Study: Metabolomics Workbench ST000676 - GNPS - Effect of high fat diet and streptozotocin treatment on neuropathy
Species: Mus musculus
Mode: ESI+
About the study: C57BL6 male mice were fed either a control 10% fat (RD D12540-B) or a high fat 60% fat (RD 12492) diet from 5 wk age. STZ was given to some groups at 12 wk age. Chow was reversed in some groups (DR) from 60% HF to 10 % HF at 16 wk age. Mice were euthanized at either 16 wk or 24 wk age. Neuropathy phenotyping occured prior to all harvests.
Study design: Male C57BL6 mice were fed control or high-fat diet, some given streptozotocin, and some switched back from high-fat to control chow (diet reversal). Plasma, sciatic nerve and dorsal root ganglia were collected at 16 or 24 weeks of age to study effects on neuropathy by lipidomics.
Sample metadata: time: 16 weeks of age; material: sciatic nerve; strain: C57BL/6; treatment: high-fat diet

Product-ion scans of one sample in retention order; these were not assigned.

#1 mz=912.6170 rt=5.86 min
VERY STRONG (over 50%)	727.562
STRONG (15 to 50%)	854.562
WEAK (up to 4%)	184.073 652.536

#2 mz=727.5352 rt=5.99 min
VERY STRONG (over 50%)	601.517 668.484
STRONG (15 to 50%)	544.495 667.485
MEDIUM (4 to 15%)	184.073 542.492 543.492 586.490
WEAK (up to 4%)	725.246

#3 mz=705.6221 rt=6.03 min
VERY STRONG (over 50%)	184.074 185.076
STRONG (15 to 50%)	186.078
MEDIUM (4 to 15%)	125.000 687.570 703.330

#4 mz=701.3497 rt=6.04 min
VERY STRONG (over 50%)	683.559
STRONG (15 to 50%)	184.073 264.267 265.272 520.508 521.505
MEDIUM (4 to 15%)	282.274 502.499 503.508 539.522 560.476 603.526 682.557
WEAK (up to 4%)	643.276

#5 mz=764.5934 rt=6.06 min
VERY STRONG (over 50%)	623.501
STRONG (15 to 50%)	337.274 706.537
MEDIUM (4 to 15%)	579.525
WEAK (up to 4%)	184.074 203.180 330.279 621.517 762.085

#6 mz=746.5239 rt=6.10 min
VERY STRONG (over 50%)	746.533
STRONG (15 to 50%)	339.290
MEDIUM (4 to 15%)	184.074 385.273 605.491
WEAK (up to 4%)	185.078 310.274 361.276 362.245 386.247 408.244 561.536 687.426 728.528

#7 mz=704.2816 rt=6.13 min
VERY STRONG (over 50%)	184.073
MEDIUM (4 to 15%)	185.075
WEAK (up to 4%)	125.000 282.279 686.562

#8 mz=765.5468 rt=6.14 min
VERY STRONG (over 50%)	624.505 707.539
MEDIUM (4 to 15%)	184.073 623.503 706.535

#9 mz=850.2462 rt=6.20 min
VERY STRONG (over 50%)	850.248
STRONG (15 to 50%)	355.070 371.101
MEDIUM (4 to 15%)	281.051 341.018 429.089 445.119 503.107 665.549 732.548 815.211
WEAK (up to 4%)	266.998 297.082 519.139

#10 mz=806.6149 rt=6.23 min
VERY STRONG (over 50%)	184.073
STRONG (15 to 50%)	803.996
MEDIUM (4 to 15%)	125.000 184.962 496.338
WEAK (up to 4%)	86.098 184.856 185.167 550.328 568.334 623.500

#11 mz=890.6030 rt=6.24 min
VERY STRONG (over 50%)	613.554 705.580 890.590
STRONG (15 to 50%)	873.578
MEDIUM (4 to 15%)	792.663 807.566 832.582
WEAK (up to 4%)	630.558 790.654 810.673

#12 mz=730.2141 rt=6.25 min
VERY STRONG (over 50%)	184.073
MEDIUM (4 to 15%)	185.076 308.294
WEAK (up to 4%)	124.999 310.313 588.505 589.532 712.579 728.528

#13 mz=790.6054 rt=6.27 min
VERY STRONG (over 50%)	732.552
STRONG (15 to 50%)	184.073 605.543 649.517
MEDIUM (4 to 15%)	604.532
WEAK (up to 4%)	603.534

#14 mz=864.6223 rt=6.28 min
VERY STRONG (over 50%)	806.566
STRONG (15 to 50%)	679.565
MEDIUM (4 to 15%)	184.073
WEAK (up to 4%)	766.645

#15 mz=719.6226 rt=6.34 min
VERY STRONG (over 50%)	184.073
STRONG (15 to 50%)	185.076 578.519
MEDIUM (4 to 15%)	186.078 701.583
WEAK (up to 4%)	125.002 717.294

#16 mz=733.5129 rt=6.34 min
VERY STRONG (over 50%)	184.073
STRONG (15 to 50%)	185.076
MEDIUM (4 to 15%)	125.000 731.212
WEAK (up to 4%)	86.098

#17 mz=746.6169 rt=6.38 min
VERY STRONG (over 50%)	603.534
MEDIUM (4 to 15%)	184.073 339.290 584.551 729.544
WEAK (up to 4%)	566.542

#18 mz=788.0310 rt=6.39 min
VERY STRONG (over 50%)	603.533
MEDIUM (4 to 15%)	184.073

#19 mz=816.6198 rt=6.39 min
VERY STRONG (over 50%)	631.562 758.566
MEDIUM (4 to 15%)	184.073 675.529

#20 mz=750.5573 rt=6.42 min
VERY STRONG (over 50%)	361.273 362.275 363.279 389.264 609.515
STRONG (15 to 50%)	388.260 390.268
MEDIUM (4 to 15%)	184.071 203.178 485.289 486.289 607.499 608.510 732.525

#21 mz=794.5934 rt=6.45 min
VERY STRONG (over 50%)	605.548 607.557 609.560 653.542
STRONG (15 to 50%)	608.559 776.601
MEDIUM (4 to 15%)	184.074 596.537 606.555 651.521 758.568 780.550
WEAK (up to 4%)	614.549 777.569

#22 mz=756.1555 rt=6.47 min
VERY STRONG (over 50%)	184.072 738.582
STRONG (15 to 50%)	558.514 576.534 738.632
MEDIUM (4 to 15%)	262.250 550.477 558.537 599.505 629.524 696.460 697.455 731.619 753.623

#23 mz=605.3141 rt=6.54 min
VERY STRONG (over 50%)	605.313
STRONG (15 to 50%)	575.301
MEDIUM (4 to 15%)	117.010
WEAK (up to 4%)	95.085 265.252 441.308 603.613

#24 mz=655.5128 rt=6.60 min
VERY STRONG (over 50%)	525.443
STRONG (15 to 50%)	637.497
MEDIUM (4 to 15%)	448.401 448.418 638.322
WEAK (up to 4%)	149.078 430.411 582.262

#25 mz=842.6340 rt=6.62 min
VERY STRONG (over 50%)	657.578 784.582
MEDIUM (4 to 15%)	184.073
WEAK (up to 4%)	701.549

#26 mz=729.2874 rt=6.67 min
VERY STRONG (over 50%)	711.592
STRONG (15 to 50%)	264.270 548.534 549.541 567.552 710.587
MEDIUM (4 to 15%)	184.074 265.272 530.530 531.544 566.545
WEAK (up to 4%)	252.267

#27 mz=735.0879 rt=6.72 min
VERY STRONG (over 50%)	184.073
MEDIUM (4 to 15%)	125.000 185.075
WEAK (up to 4%)	86.098 496.336 732.225

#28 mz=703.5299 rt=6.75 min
VERY STRONG (over 50%)	703.534
MEDIUM (4 to 15%)	184.071 311.263 312.259 313.265 314.264 391.276 392.283 562.507
WEAK (up to 4%)	340.293 390.276 393.284 560.515 685.532

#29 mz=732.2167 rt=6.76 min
VERY STRONG (over 50%)	184.073
MEDIUM (4 to 15%)	185.075 590.525 713.586
WEAK (up to 4%)	86.097 124.999 166.068 551.537 591.525

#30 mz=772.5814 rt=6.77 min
VERY STRONG (over 50%)	772.586
STRONG (15 to 50%)	313.272 575.500
MEDIUM (4 to 15%)	184.073 337.273 593.513 754.608 761.582
WEAK (up to 4%)	263.237 339.288 574.543 592.550 760.584 762.590

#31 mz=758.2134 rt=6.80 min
VERY STRONG (over 50%)	184.072
WEAK (up to 4%)	185.073 339.284 480.299 726.532

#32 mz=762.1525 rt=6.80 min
VERY STRONG (over 50%)	184.073
STRONG (15 to 50%)	185.076
MEDIUM (4 to 15%)	125.000 186.077
WEAK (up to 4%)	86.097 759.156

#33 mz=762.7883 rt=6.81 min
VERY STRONG (over 50%)	184.073 185.075
STRONG (15 to 50%)	186.077
MEDIUM (4 to 15%)	125.000 760.158
WEAK (up to 4%)	86.097 497.341 498.343

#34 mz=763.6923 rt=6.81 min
VERY STRONG (over 50%)	184.073 185.076
STRONG (15 to 50%)	186.077
MEDIUM (4 to 15%)	187.079 761.151
WEAK (up to 4%)	124.999

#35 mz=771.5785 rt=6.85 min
VERY STRONG (over 50%)	184.073 753.599 760.577
STRONG (15 to 50%)	573.541 591.551 630.544
MEDIUM (4 to 15%)	185.075 262.251 590.546 599.497 628.535 629.534 723.487 761.585

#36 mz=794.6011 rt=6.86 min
VERY STRONG (over 50%)	794.595
STRONG (15 to 50%)	653.539
MEDIUM (4 to 15%)	184.073
WEAK (up to 4%)	651.530 652.532

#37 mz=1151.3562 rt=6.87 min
VERY STRONG (over 50%)	760.583 782.562
STRONG (15 to 50%)	1151.349
MEDIUM (4 to 15%)	184.073 723.482 761.587 783.558
WEAK (up to 4%)	577.510

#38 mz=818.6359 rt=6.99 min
VERY STRONG (over 50%)	633.577
STRONG (15 to 50%)	677.546 760.581
MEDIUM (4 to 15%)	184.073

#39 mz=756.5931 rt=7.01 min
VERY STRONG (over 50%)	756.590
STRONG (15 to 50%)	738.611
MEDIUM (4 to 15%)	184.073 576.565 615.534
WEAK (up to 4%)	262.251 263.257 264.262 558.546 574.559 575.558 594.571 603.532 697.481

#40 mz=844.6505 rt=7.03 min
VERY STRONG (over 50%)	659.595
STRONG (15 to 50%)	786.599
WEAK (up to 4%)	184.073

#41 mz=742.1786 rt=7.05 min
VERY STRONG (over 50%)	562.559 724.604
STRONG (15 to 50%)	264.272 550.557 627.530
MEDIUM (4 to 15%)	250.262 278.286 580.560 580.574 600.554 601.504 601.546 603.531 725.486

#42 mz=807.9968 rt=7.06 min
VERY STRONG (over 50%)	789.638
STRONG (15 to 50%)	627.582
MEDIUM (4 to 15%)	184.072 262.252 263.252 609.586 626.583 645.596 749.497 749.587
WEAK (up to 4%)	597.585 609.558 790.632

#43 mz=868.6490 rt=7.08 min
VERY STRONG (over 50%)	683.592 810.595
MEDIUM (4 to 15%)	184.072

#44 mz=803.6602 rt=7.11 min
VERY STRONG (over 50%)	413.305 414.308 662.555
STRONG (15 to 50%)	390.276 391.280
MEDIUM (4 to 15%)	184.072 388.260 415.320 416.324 536.313 537.317 745.595 785.569
WEAK (up to 4%)	661.560

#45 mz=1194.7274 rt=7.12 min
VERY STRONG (over 50%)	1183.381
STRONG (15 to 50%)	1120.359 1183.715
MEDIUM (4 to 15%)	993.641 1120.700 1177.713 1189.054 1189.388 1194.743
WEAK (up to 4%)	289.151 614.331 1087.334 1173.229 1173.271

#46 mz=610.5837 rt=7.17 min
VERY STRONG (over 50%)	592.565 610.583
STRONG (15 to 50%)	264.267 575.491
MEDIUM (4 to 15%)	59.064 312.263 338.275 574.552
WEAK (up to 4%)	252.269 313.265 339.280 534.522 562.558 593.491

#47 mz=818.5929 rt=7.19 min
VERY STRONG (over 50%)	818.600
STRONG (15 to 50%)	633.579 760.583
MEDIUM (4 to 15%)	184.073

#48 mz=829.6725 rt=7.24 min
VERY STRONG (over 50%)	829.666
STRONG (15 to 50%)	184.071 771.610
WEAK (up to 4%)	185.074 339.289 390.281 649.612 667.628 728.534 728.559 746.595 746.615 770.614 811.680

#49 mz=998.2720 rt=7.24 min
VERY STRONG (over 50%)	355.069 445.117
STRONG (15 to 50%)	221.081 281.052 341.000 371.084 371.091 371.105 429.096 963.228
MEDIUM (4 to 15%)	445.096

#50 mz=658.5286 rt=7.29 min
VERY STRONG (over 50%)	658.536
STRONG (15 to 50%)	337.272 339.281 623.497 641.510
MEDIUM (4 to 15%)	287.235 359.256 361.272 528.466 623.521
WEAK (up to 4%)	149.102 269.225 269.237 285.214

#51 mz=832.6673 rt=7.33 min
VERY STRONG (over 50%)	832.680
STRONG (15 to 50%)	647.595 652.605 774.597 814.651
MEDIUM (4 to 15%)	184.073 264.268 634.595
WEAK (up to 4%)	185.074 352.284 465.345 466.350 670.613 731.557

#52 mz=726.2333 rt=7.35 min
VERY STRONG (over 50%)	339.287
STRONG (15 to 50%)	337.271 390.269 462.306 585.501 587.526
MEDIUM (4 to 15%)	335.274 337.282 339.318 388.255 388.272 390.298 585.540 611.554

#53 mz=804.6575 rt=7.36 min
VERY STRONG (over 50%)	415.321 417.336 663.569 746.605
STRONG (15 to 50%)	184.073 388.261 389.303 390.278
MEDIUM (4 to 15%)	416.293 540.341 619.563
WEAK (up to 4%)	605.547 786.574 788.621

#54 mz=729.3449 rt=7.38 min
VERY STRONG (over 50%)	339.289 340.292 390.276 391.280 588.541
MEDIUM (4 to 15%)	292.299 337.273 338.277 392.293 462.295 463.299 587.536 711.547
WEAK (up to 4%)	393.292

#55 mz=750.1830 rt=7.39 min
VERY STRONG (over 50%)	184.071 608.561 707.494
STRONG (15 to 50%)	164.007 186.074 587.524 606.557 609.532 609.557
MEDIUM (4 to 15%)	185.082 390.276 441.224 607.567 608.538

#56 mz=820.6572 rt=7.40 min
VERY STRONG (over 50%)	762.592
STRONG (15 to 50%)	184.072
MEDIUM (4 to 15%)	635.588 640.596 679.565 802.656
WEAK (up to 4%)	622.588 634.576 658.623

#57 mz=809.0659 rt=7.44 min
VERY STRONG (over 50%)	790.653
STRONG (15 to 50%)	264.268 610.588 628.600
MEDIUM (4 to 15%)	262.252 629.605 646.610 791.653
WEAK (up to 4%)	282.279 612.601

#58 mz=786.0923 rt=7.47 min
VERY STRONG (over 50%)	184.073
STRONG (15 to 50%)	768.634
MEDIUM (4 to 15%)	588.571 606.580 767.639
WEAK (up to 4%)	124.999 264.267 605.596 623.617

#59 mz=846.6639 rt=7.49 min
VERY STRONG (over 50%)	661.610 788.613
MEDIUM (4 to 15%)	184.073

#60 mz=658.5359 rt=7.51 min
VERY STRONG (over 50%)	313.274 658.540
STRONG (15 to 50%)	385.277 623.510 641.518
MEDIUM (4 to 15%)	293.229 311.236 623.482
WEAK (up to 4%)	201.159 213.160 229.168 241.150 269.224 385.250
